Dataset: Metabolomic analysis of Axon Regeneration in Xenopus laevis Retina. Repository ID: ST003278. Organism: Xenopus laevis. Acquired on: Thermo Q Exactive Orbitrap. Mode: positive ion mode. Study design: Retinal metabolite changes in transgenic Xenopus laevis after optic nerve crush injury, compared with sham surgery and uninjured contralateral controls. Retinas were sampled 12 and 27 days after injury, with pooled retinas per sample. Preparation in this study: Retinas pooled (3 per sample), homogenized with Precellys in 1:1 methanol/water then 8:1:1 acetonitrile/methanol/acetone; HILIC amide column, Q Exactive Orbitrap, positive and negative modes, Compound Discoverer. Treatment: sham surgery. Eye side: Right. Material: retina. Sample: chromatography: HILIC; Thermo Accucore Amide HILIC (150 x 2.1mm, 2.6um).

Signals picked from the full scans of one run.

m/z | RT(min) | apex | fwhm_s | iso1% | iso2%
195.1486 | 4.48 | 2.4e5 | 13 | - | -
758.5672 | 4.48 | 2.3e5 | 8 | 37 | -
836.5197 | 4.48 | 1.7e5 | 12 | 70 | -
780.5513 | 4.48 | 1.4e5 | 13 | 56 | -
304.2988 | 4.50 | 7.4e5 | 12 | 22 | -
760.5828 | 4.50 | 6.4e5 | 9 | 45 | 10
732.5514 | 4.50 | 6.1e5 | 13 | 48 | -
248.2212 | 4.50 | 4.7e5 | 13 | - | -
101.0711 | 4.50 | 4.4e5 | 209 | - | -
178.0718 | 4.50 | 4.0e5 | 13 | - | -
182.1031 | 4.50 | 3.2e5 | 12 | - | -
133.0757 | 4.50 | 2.7e5 | 13 | - | -
878.5664 | 4.50 | 2.7e5 | 8 | - | -
166.0719 | 4.50 | 2.6e5 | 13 | - | -
316.2108 | 4.50 | 2.5e5 | 12 | - | -
272.1847 | 4.50 | 2.0e5 | 13 | - | -
804.5512 | 4.50 | 2.0e5 | 8 | 62 | -
300.2007 | 4.50 | 1.9e5 | 10 | - | -
200.1655 | 4.50 | 1.8e5 | 8 | - | -
256.1746 | 4.50 | 1.8e5 | 14 | - | -
194.1534 | 4.50 | 1.7e5 | 13 | - | -
344.2267 | 4.50 | 1.7e5 | 13 | - | -
832.5824 | 4.50 | 1.4e5 | 10 | 74 | -
432.2789 | 4.50 | 1.3e5 | 20 | - | -
285.2891 | 4.50 | 1.3e5 | 14 | - | -
228.1012 | 4.50 | 1.3e5 | 7 | - | -
228.2679 | 4.50 | 1.1e5 | 16 | - | -
205.0788 | 4.51 | 5.1e5 | 9 | 16 | -
114.0662 | 4.51 | 3.8e5 | 14 | - | -
834.5984 | 4.51 | 3.4e5 | 10 | - | -
138.1217 | 4.51 | 3.4e5 | 18 | - | -
155.1538 | 4.51 | 1.8e5 | 10 | - | -
324.1500 | 4.51 | 1.8e5 | 10 | - | -
299.3047 | 4.51 | 1.8e5 | 10 | - | -
91.1135 | 4.53 | 6.0e5 | 52 | - | -
130.0860 | 4.53 | 1.3e5 | 52 | - | -
70.0657 | 4.53 | 1.1e5 | 49 | - | -
80.0499 | 4.55 | 7.1e5 | 38 | - | -
72.0813 | 4.55 | 5.8e5 | 31 | - | -
485.3568 | 4.55 | 5.7e5 | 4 | 27 | -
521.3334 | 4.55 | 5.7e5 | 4 | - | -
222.1692 | 4.55 | 5.3e5 | 169 | - | -
104.0707 | 4.55 | 1.6e5 | 55 | - | -
523.3308 | 4.55 | 1.6e5 | 5 | - | -
243.1822 | 4.55 | 1.3e5 | 20 | - | -
307.1212 | 4.55 | 1.3e5 | 6 | - | -
880.5091 | 4.58 | 2.1e5 | 8 | 57 | -
210.1277 | 4.62 | 1.7e5 | 10 | - | -
111.0917 | 4.64 | 1.3e6 | 19 | 6 | -
337.1452 | 4.64 | 1.2e6 | 7 | 19 | -
100.0871 | 4.64 | 1.1e6 | 7 | - | -
580.4066 | 4.64 | 9.9e5 | 7 | 29 | -
129.1020 | 4.64 | 9.4e5 | 20 | 10 | -
254.1589 | 4.64 | 9.4e5 | 12 | 15 | -
246.2056 | 4.64 | 9.3e5 | 7 | 11 | -
554.3912 | 4.64 | 7.6e5 | 6 | 31 | -
97.0762 | 4.64 | 7.6e5 | 53 | - | -
552.3753 | 4.64 | 6.6e5 | 6 | 29 | -
269.0871 | 4.64 | 6.3e5 | 8 | 9 | -
117.1134 | 4.64 | 6.1e5 | 15 | - | -
119.1259 | 4.64 | 5.5e5 | 19 | - | -
210.1092 | 4.64 | 5.3e5 | 6 | - | -
141.1018 | 4.64 | 5.2e5 | 18 | - | -
296.2090 | 4.64 | 5.2e5 | 5 | 10 | 30
115.0866 | 4.64 | 4.4e5 | 17 | - | -
572.2967 | 4.64 | 3.6e5 | 8 | 27 | -
182.1283 | 4.64 | 3.3e5 | 8 | - | -
322.2399 | 4.64 | 3.3e5 | 7 | - | -
153.1018 | 4.64 | 3.0e5 | 18 | - | -
118.0862 | 4.64 | 2.9e5 | 27 | - | -
170.1283 | 4.64 | 2.6e5 | 8 | - | -
146.1172 | 4.64 | 2.5e5 | 6 | - | -
212.1372 | 4.64 | 2.4e5 | 16 | - | -
85.0764 | 4.64 | 2.3e5 | 23 | - | -
600.3753 | 4.64 | 2.1e5 | 7 | - | -
130.1224 | 4.64 | 2.1e5 | 19 | - | -
160.1328 | 4.64 | 2.0e5 | 17 | - | -
158.1171 | 4.64 | 2.0e5 | 19 | - | -
546.2807 | 4.64 | 2.0e5 | 7 | - | -
193.0827 | 4.64 | 1.9e5 | 7 | - | -
544.3294 | 4.64 | 1.8e5 | 6 | - | -
602.3911 | 4.64 | 1.8e5 | 7 | - | -
628.3335 | 4.64 | 1.8e5 | 5 | - | -
99.0919 | 4.64 | 1.6e5 | 19 | - | -
89.0794 | 4.64 | 1.6e5 | 22 | - | -
224.1750 | 4.64 | 1.6e5 | 16 | - | -
236.1293 | 4.64 | 1.5e5 | 9 | - | -
524.2966 | 4.64 | 1.5e5 | 10 | - | -
317.2788 | 4.64 | 1.5e5 | 6 | - | -
254.1398 | 4.64 | 1.5e5 | 9 | - | -
592.2626 | 4.64 | 1.4e5 | 18 | - | -
584.3439 | 4.64 | 1.3e5 | 6 | - | -
172.1327 | 4.64 | 1.3e5 | 41 | - | -
150.0770 | 4.64 | 1.3e5 | 14 | - | -
578.3906 | 4.64 | 1.2e5 | 5 | - | -
708.4867 | 4.64 | 1.2e5 | 9 | - | -
252.0188 | 4.64 | 1.1e5 | 21 | - | -
136.0947 | 4.64 | 1.1e5 | 21 | - | -
184.1439 | 4.64 | 1.1e5 | 35 | - | -
615.3383 | 4.65 | 1.4e5 | 12 | 40 | -
112.0757 | 4.71 | 2.1e5 | 84 | - | -
74.0605 | 4.72 | 3.7e5 | 20 | - | -
427.2444 | 4.72 | 2.4e5 | 21 | 19 | -
206.1019 | 4.72 | 1.9e5 | 14 | - | -
83.0531 | 4.72 | 1.5e5 | 16 | - | -
165.0505 | 4.74 | 1.4e5 | 10 | - | -
160.0964 | 4.76 | 1.9e5 | 62 | - | -
238.1277 | 4.76 | 1.2e5 | 15 | - | -
208.1174 | 4.78 | 4.1e5 | 20 | 10 | -
169.0967 | 4.78 | 1.4e5 | 20 | - | -
134.0809 | 4.79 | 4.2e5 | 22 | - | -
178.1069 | 4.79 | 2.0e5 | 25 | - | -
176.0913 | 4.79 | 1.7e5 | 17 | - | -
241.0488 | 4.81 | 1.1e6 | 18 | 9 | -
196.0034 | 4.81 | 1.0e6 | 10 | 7 | -
244.0920 | 4.81 | 9.3e5 | 13 | 12 | -
82.0655 | 4.81 | 4.9e5 | 31 | - | -
521.3335 | 4.81 | 4.7e5 | 10 | 24 | -
181.0279 | 4.81 | 4.2e5 | 14 | - | -
485.3569 | 4.81 | 4.0e5 | 12 | - | -
139.0862 | 4.81 | 3.9e5 | 12 | - | -
169.1330 | 4.81 | 2.1e5 | 16 | - | -
200.0225 | 4.81 | 2.0e5 | 16 | - | -
225.0713 | 4.81 | 1.8e5 | 13 | - | -
188.0701 | 4.81 | 1.5e5 | 6 | - | -
171.1123 | 4.81 | 1.4e5 | 17 | - | -
212.9854 | 4.81 | 1.3e5 | 12 | - | -
168.1127 | 4.83 | 7.1e5 | 18 | - | -
134.1173 | 4.83 | 5.0e5 | 13 | - | -
246.1692 | 4.83 | 4.8e5 | 10 | - | -
131.0813 | 4.83 | 4.7e5 | 18 | - | -
208.1438 | 4.83 | 4.5e5 | 12 | 16 | 30
120.0807 | 4.83 | 3.8e5 | 25 | - | -
157.0968 | 4.83 | 3.8e5 | 10 | - | -
222.0543 | 4.83 | 3.8e5 | 13 | - | -
237.0297 | 4.83 | 3.1e5 | 10 | - | -
207.1122 | 4.83 | 2.8e5 | 13 | - | -
168.1257 | 4.83 | 1.8e5 | 5 | - | -
256.0241 | 4.83 | 1.6e5 | 8 | - | -
402.2321 | 4.83 | 1.4e5 | 8 | - | -
260.0433 | 4.83 | 1.4e5 | 16 | - | -
278.0662 | 4.83 | 1.3e5 | 12 | 41 | -
358.2059 | 4.83 | 1.3e5 | 9 | - | -
112.0505 | 4.83 | 1.3e5 | 15 | - | -
125.0708 | 4.83 | 1.1e5 | 29 | - | -
309.1369 | 4.83 | 1.0e5 | 12 | - | -
100.0759 | 4.84 | 1.1e5 | 155 | - | -
134.0809 | 4.86 | 3.9e5 | 9 | - | -
197.0002 | 4.88 | 2.6e5 | 4 | - | -
323.2239 | 4.91 | 1.1e6 | 4 | 8 | -
79.9901 | 4.91 | 8.2e5 | 24 | - | -
196.1439 | 4.91 | 2.9e5 | 13 | - | -
146.1172 | 4.91 | 2.5e5 | 4 | - | -
302.1952 | 4.91 | 2.5e5 | 14 | - | -
196.2054 | 4.91 | 1.9e5 | 19 | - | -
284.0980 | 4.91 | 1.6e5 | 10 | - | -
446.2581 | 4.91 | 1.2e5 | 15 | - | -
131.1176 | 4.91 | 1.2e5 | 15 | - | -
669.2690 | 4.91 | 1.1e5 | 14 | - | -
319.1353 | 4.91 | 1.1e5 | 6 | - | -
197.0002 | 4.95 | 4.1e5 | 7 | - | -
238.0265 | 4.95 | 1.9e5 | 9 | - | -
105.1041 | 5.00 | 7.8e5 | 7 | 14 | -
84.0578 | 5.02 | 3.8e5 | 14 | - | -
134.0808 | 5.02 | 2.7e5 | 7 | - | -
120.1018 | 5.04 | 2.8e5 | 13 | - | -
243.1826 | 5.04 | 2.7e5 | 8 | - | -
207.2062 | 5.04 | 2.5e5 | 6 | - | -
105.1086 | 5.04 | 2.4e5 | 6 | - | -
148.1134 | 5.04 | 1.7e5 | 5 | - | -
148.1328 | 5.04 | 1.4e5 | 8 | - | -
124.0756 | 5.04 | 1.1e5 | 5 | - | -
80.0499 | 5.09 | 3.6e5 | 34 | - | -
130.0973 | 5.09 | 1.4e5 | 10 | - | -
164.1277 | 5.09 | 1.2e5 | 12 | - | -
196.0034 | 5.11 | 5.8e5 | 12 | - | -
116.1070 | 5.11 | 5.7e5 | 61 | - | -
295.1279 | 5.11 | 2.2e5 | 10 | - | -
184.0723 | 5.11 | 1.6e5 | 7 | - | -
256.1745 | 5.11 | 1.5e5 | 13 | - | -
333.3333 | 5.11 | 1.4e5 | 8 | - | -
256.0242 | 5.11 | 1.0e5 | 8 | - | -
108.0808 | 5.12 | 1.6e5 | 65 | - | -
240.1798 | 5.14 | 1.8e5 | 14 | - | -
285.3336 | 5.16 | 1.0e6 | 7 | 13 | -
301.2840 | 5.16 | 8.9e5 | 6 | 19 | -
304.2989 | 5.16 | 4.3e5 | 6 | - | -
332.3301 | 5.16 | 4.1e5 | 7 | - | -
256.2991 | 5.16 | 4.0e5 | 7 | - | -
203.1830 | 5.16 | 4.0e5 | 7 | - | -
337.1453 | 5.16 | 3.4e5 | 6 | - | -
298.3095 | 5.16 | 3.0e5 | 7 | 22 | -
168.1127 | 5.16 | 2.9e5 | 7 | - | -
246.2057 | 5.16 | 2.9e5 | 7 | - | -
131.0813 | 5.16 | 2.1e5 | 6 | - | -
626.3909 | 5.16 | 2.1e5 | 7 | - | -
184.0728 | 5.16 | 2.0e5 | 4 | - | -
248.2213 | 5.16 | 2.0e5 | 6 | - | -
300.3252 | 5.16 | 1.8e5 | 7 | - | -
318.2912 | 5.16 | 1.6e5 | 10 | - | -
